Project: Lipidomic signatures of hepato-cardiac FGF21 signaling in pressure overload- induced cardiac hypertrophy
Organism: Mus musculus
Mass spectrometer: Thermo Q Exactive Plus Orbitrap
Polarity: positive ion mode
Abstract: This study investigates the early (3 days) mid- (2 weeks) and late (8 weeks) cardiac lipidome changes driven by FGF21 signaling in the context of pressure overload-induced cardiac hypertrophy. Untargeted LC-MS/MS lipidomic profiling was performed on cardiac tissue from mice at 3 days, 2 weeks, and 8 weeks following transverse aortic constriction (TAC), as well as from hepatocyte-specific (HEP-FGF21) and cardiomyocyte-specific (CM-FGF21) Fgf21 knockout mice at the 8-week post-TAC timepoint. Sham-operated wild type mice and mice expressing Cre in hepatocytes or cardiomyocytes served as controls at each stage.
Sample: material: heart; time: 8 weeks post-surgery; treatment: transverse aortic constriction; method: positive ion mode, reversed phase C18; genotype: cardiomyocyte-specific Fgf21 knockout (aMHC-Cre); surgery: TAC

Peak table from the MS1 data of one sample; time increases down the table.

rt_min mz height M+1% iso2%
14.35 313.2122 5.9e5 - -
14.38 244.2020 5.7e5 - -
14.41 245.1942 7.6e5 - -
14.41 282.2176 6.6e5 - -
14.44 154.1422 7.2e5 - -
14.44 280.2382 5.2e5 - -
14.47 178.1076 7.9e5 - -
14.47 173.1287 7.3e5 - -
14.50 265.1660 5.4e5 - -
14.53 310.2239 6.9e5 - -
14.53 197.2015 6.5e5 - -
14.56 317.2451 5.7e5 - -
14.59 161.1156 8.9e5 - -
14.59 305.2450 7.6e5 - -
14.59 208.1698 7.6e5 - -
14.59 202.1189 7.6e5 - -
14.59 279.1816 7.5e5 - -
14.59 152.1436 7.4e5 - -
14.59 269.1972 7.4e5 - -
14.62 236.2122 8.4e5 - -
14.62 272.1758 6.5e5 - -
14.62 307.2493 6.4e5 - -
14.62 152.1265 6.3e5 - -
14.62 178.0865 6.2e5 - -
14.65 238.1439 7.6e5 - -
14.68 275.1755 6.2e5 - -
14.74 183.1213 7.1e5 - -
14.74 276.2264 6.2e5 - -
14.77 310.2240 5.7e5 - -
14.80 163.0868 6.4e5 - -
14.83 817.7236 8.9e5 - -
14.83 256.1657 6.8e5 - -
14.83 308.1969 6.6e5 - -
14.89 202.1804 7.0e5 - -
14.92 157.0974 6.5e5 - -
14.96 212.1476 7.5e5 - -
14.96 159.1130 6.3e5 - -
15.01 282.2176 6.8e5 - -
15.01 242.1499 6.5e5 - -
15.01 259.1654 6.0e5 - -
15.04 279.1816 6.0e5 - -
15.07 293.2448 6.2e5 - -
15.10 173.1287 7.8e5 - -
15.17 300.2071 8.2e5 - -
15.17 200.1839 7.1e5 - -
15.17 924.6481 7.0e5 - -
15.17 252.1789 6.9e5 - -
15.20 209.1762 7.8e5 - -
15.20 170.1371 7.2e5 - -
15.26 223.1554 6.9e5 - -
15.29 183.1213 6.4e5 - -
15.35 285.1809 8.3e5 - -
15.35 188.1647 7.9e5 - -
15.38 157.1700 8.3e5 - -
15.38 208.1528 8.2e5 - -
15.38 255.1816 8.1e5 - -
15.38 291.2372 6.8e5 - -
15.41 187.1232 8.7e5 - -
15.41 207.1687 8.4e5 - -
15.41 213.1680 8.4e5 - -
15.41 283.2017 8.0e5 - -
15.41 321.2537 7.7e5 - -
15.41 262.2028 7.1e5 - -
15.41 236.2121 7.1e5 - -
15.41 152.1265 6.9e5 - -
15.44 212.1477 7.4e5 - -
15.44 307.2492 7.3e5 - -
15.44 284.2122 6.9e5 - -
15.47 159.0919 7.9e5 - -
15.64 216.1345 8.6e5 - -
15.64 304.2020 8.5e5 - -
15.64 269.1762 8.2e5 - -
15.64 223.1554 7.9e5 - -
15.67 228.1345 8.3e5 - -
15.67 307.2129 8.1e5 - -
15.70 209.1762 7.3e5 - -
15.70 257.1496 6.2e5 - -
15.79 208.1699 7.9e5 - -
15.88 793.5727 7.9e5 - -
15.88 308.1968 7.3e5 - -
15.88 152.1436 6.9e5 - -
15.88 193.1612 6.6e5 - -
15.91 291.2372 8.9e5 - -
15.91 293.2452 7.6e5 - -
15.91 284.2525 7.4e5 - -
15.94 157.1700 7.6e5 - -
15.94 297.2288 6.9e5 - -
15.97 197.2016 7.1e5 - -
16.03 173.1077 7.8e5 - -
16.03 178.0865 7.2e5 - -
16.06 262.2028 7.8e5 - -
16.06 310.2240 7.1e5 - -
16.09 180.1579 5.9e5 - -
16.12 280.2212 7.7e5 - -
16.12 228.1344 7.5e5 - -
16.15 223.1554 7.4e5 - -
16.18 259.1654 7.5e5 - -
16.18 279.1816 6.7e5 - -
16.18 280.2382 6.5e5 - -
16.27 171.1130 5.9e5 - -
